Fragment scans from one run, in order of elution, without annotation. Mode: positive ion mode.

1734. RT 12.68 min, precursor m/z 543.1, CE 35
m/e,Abundance %
381.1,100
363.1,8
453.1,4
525.2,3

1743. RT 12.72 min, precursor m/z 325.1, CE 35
m/e,Abundance %
289.9,100
272.1,20
259.8,14
307.9,12
289.1,12
269.1,10
162.8,8
253.9,7
163.9,6
271.5,5
144.9,4
248.0,4
145.9,4
126.9,4
270.2,3
127.9,3
224.0,3
268.1,3

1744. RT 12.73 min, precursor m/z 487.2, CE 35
m/e,Abundance %
324.9,100
469.3,57
470.5,35
384.2,14
244.3,13
258.8,11
408.9,11
248.9,10
268.2,9
240.0,8
456.9,8
306.2,8
340.4,7
426.4,7
415.1,7
241.2,6
405.2,5
234.2,5
339.1,5
380.8,4
310.4,4
270.2,4
337.1,4
175.9,2

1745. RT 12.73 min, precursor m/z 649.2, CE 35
m/e,Abundance %
325.0,100
306.3,30
288.9,29
631.0,28
487.1,25
271.1,25
307.3,23
612.9,19
243.0,14
468.2,11
247.0,7
241.1,7
191.1,6
469.0,6
299.2,5
287.9,4
249.0,3
551.1,3
261.1,3
439.1,2
207.2,2

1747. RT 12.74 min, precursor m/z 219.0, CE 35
m/e,Abundance %
201.0,100
183.1,53
200.0,44
202.1,43
191.0,32
182.0,27
184.0,22
176.9,8
175.1,8
130.0,8
81.7,7
85.8,7
164.8,7
86.9,6
132.9,5
152.8,5
156.1,5
129.0,4
159.0,4
209.5,4
173.0,4
104.1,4
141.1,4
130.9,3
173.9,3
155.1,3
131.9,3
171.2,3

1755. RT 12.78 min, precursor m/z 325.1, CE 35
m/e,Abundance %
289.9,100
272.0,27
269.1,20
289.1,18
308.2,13
260.0,10
254.0,8
259.3,7
162.8,6
163.9,6
144.8,5
145.9,4
270.1,4
224.0,4
127.8,3
271.4,3
268.3,3
248.1,3
126.9,3

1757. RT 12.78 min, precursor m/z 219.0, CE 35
m/e,Abundance %
201.0,100
200.0,53
183.0,44
202.0,42
184.0,39
182.0,24
191.1,15
130.0,9
89.0,8
173.0,5
122.9,5
176.0,5
177.1,4
159.1,4
143.7,4
98.8,3
165.1,3
156.0,3
79.0,3
103.8,2
129.0,2
86.7,2
113.8,2
171.1,2

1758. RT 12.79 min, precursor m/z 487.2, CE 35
m/e,Abundance %
469.0,100
470.2,85
325.0,47
350.2,43
397.1,38
267.2,30
321.1,27
288.9,24
459.1,24
451.0,23
357.0,18
378.8,17
180.8,17
271.2,15
268.0,11
174.7,11
177.3,9
359.5,9
205.1,9
244.1,8
424.0,8
387.5,8
233.8,7
384.1,6
372.2,6
252.9,6
283.3,5
340.2,5

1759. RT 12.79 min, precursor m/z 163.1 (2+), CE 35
m/e,Abundance %
116.9,100
144.8,44
134.8,25
126.9,9
96.9,4
98.9,4
102.9,3
114.9,3
84.8,2

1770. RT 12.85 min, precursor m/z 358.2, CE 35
m/e,Abundance %
103.9,100
255.0,97
229.1,35
162.9,29
340.1,10
243.2,9
230.2,8
298.3,6
341.4,6
128.9,4
258.1,3
226.1,3
343.1,2
170.3,2

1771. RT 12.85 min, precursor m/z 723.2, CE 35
m/e,Abundance %
625.3,100
440.8,61
382.1,53
379.3,48
381.2,44
560.8,38
365.8,25
722.8,22
375.1,21
664.4,21
559.5,18
682.0,16

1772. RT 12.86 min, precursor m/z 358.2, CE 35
m/e,Abundance %
324.8,100
342.8,50
289.0,13
341.8,11
198.0,7
163.0,7
179.9,5
307.0,5
258.6,4
127.0,3
343.5,3
257.3,2
288.4,2
256.1,2

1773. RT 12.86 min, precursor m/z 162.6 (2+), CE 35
m/e,Abundance %
116.9,100
144.9,46
134.9,29
126.9,9
96.9,5
102.9,4
114.9,4
98.9,3
84.9,3
106.9,2

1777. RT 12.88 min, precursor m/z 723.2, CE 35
m/e,Abundance %
560.9,100
366.1,92
525.1,63
381.1,56
611.5,44
440.9,41
398.3,36
723.2,35
571.3,34
306.0,30
547.2,30
625.1,23

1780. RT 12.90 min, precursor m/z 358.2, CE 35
m/e,Abundance %
103.9,100
254.9,94
229.1,39
163.0,18
340.2,15
230.2,12
144.9,6
296.3,6
343.9,5
312.2,5
129.1,4
323.0,4
192.9,3
299.2,3
170.7,3
237.1,3
358.0,3
341.3,3
179.3,3
142.1,3
226.2,2
305.1,2
314.6,2
200.0,2
225.1,2
209.3,2

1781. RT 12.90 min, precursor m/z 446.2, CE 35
m/e,Abundance %
284.0,100
288.9,55
265.6,44
324.5,34
283.2,28
306.5,26
410.5,25
258.5,23
325.2,22
266.3,21
427.9,21
126.8,15
163.1,13
145.0,8
255.2,8
259.4,5
210.9,5
320.2,5
357.3,5
400.2,4
401.7,4
162.4,4
132.9,3
210.1,3
239.0,3

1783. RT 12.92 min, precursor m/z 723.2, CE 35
m/e,Abundance %
471.0,100
723.5,70
560.8,58
366.1,58
705.5,41
380.7,31
523.7,28
275.9,16
237.0,15

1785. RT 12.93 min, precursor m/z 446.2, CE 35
m/e,Abundance %
324.6,100
266.0,96
283.6,40
343.0,33
302.1,33
429.5,32
216.9,22
284.2,21
184.2,20
280.1,18
288.7,17
271.2,17
410.5,16
289.3,15
255.0,14
250.6,13
259.0,13
162.9,10
325.4,10
320.1,7

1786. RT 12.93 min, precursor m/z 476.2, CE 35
m/e,Abundance %
313.8,100
458.4,96
265.3,71
133.8,68
375.3,62
309.1,57
344.3,48
325.0,36

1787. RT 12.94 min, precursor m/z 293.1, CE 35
m/e,Abundance %
258.1,100
275.1,32
251.3,15
159.9,10
245.9,9
246.8,8
276.1,7
217.0,4
159.1,4
262.9,3
163.2,3
221.9,3
279.1,2
130.9,2

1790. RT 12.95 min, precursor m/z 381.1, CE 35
m/e,Abundance %
200.9,100
218.9,81
234.6,4
364.0,3
203.9,3

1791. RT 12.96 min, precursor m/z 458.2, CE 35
m/e,Abundance %
212.1,100
393.7,80

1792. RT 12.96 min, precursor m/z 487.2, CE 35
m/e,Abundance %
324.9,100
469.2,32
245.4,17
271.0,16
273.8,13
316.6,13
204.9,10
367.4,10
276.7,9
406.8,8
145.3,7
429.1,6
268.8,6
253.0,5
340.0,4

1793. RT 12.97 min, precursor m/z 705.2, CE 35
m/e,Abundance %
543.1,100
525.1,28
381.0,10
533.1,6
363.2,5
362.4,3

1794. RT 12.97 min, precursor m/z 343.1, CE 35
m/e,Abundance %
325.1,100
326.0,90
242.1,83
289.8,78
179.8,78
288.3,77
314.6,55
324.3,49
181.0,40
254.0,30
163.8,29
154.0,27
253.1,26
245.2,26
307.2,25
157.1,23
174.8,23
271.8,23
193.2,23
137.0,18
294.9,17
297.3,16
205.2,15
246.5,15
123.0,14
296.5,12
342.9,8

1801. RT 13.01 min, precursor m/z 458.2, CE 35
m/e,Abundance %
295.7,100
422.6,85
296.4,40
163.0,36
325.0,29

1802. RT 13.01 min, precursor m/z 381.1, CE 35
m/e,Abundance %
200.9,100
218.9,72

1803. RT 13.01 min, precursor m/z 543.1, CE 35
m/e,Abundance %
381.0,100
363.1,23

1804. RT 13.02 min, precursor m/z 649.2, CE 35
m/e,Abundance %
325.0,100
486.8,44
270.8,24
330.8,13
594.8,11
637.6,10
604.2,9
216.8,6
307.1,4
260.2,4
288.9,4
630.3,4
211.1,4
288.0,4
235.1,3
292.8,3

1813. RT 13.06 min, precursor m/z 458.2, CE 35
m/e,Abundance %
276.5,100
133.8,97
296.4,76
354.9,65
324.5,50

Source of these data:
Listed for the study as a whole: Daucus carota, Capsicum annuum, Malus pumila, Brassica oleracea var. italica
Acquired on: LTQ-FT (Thermo Fisher Scientific)
Sample: tissue: fruit; organism: Solanum melongena; isolate: KDRI2022_SE62_KP006
Title: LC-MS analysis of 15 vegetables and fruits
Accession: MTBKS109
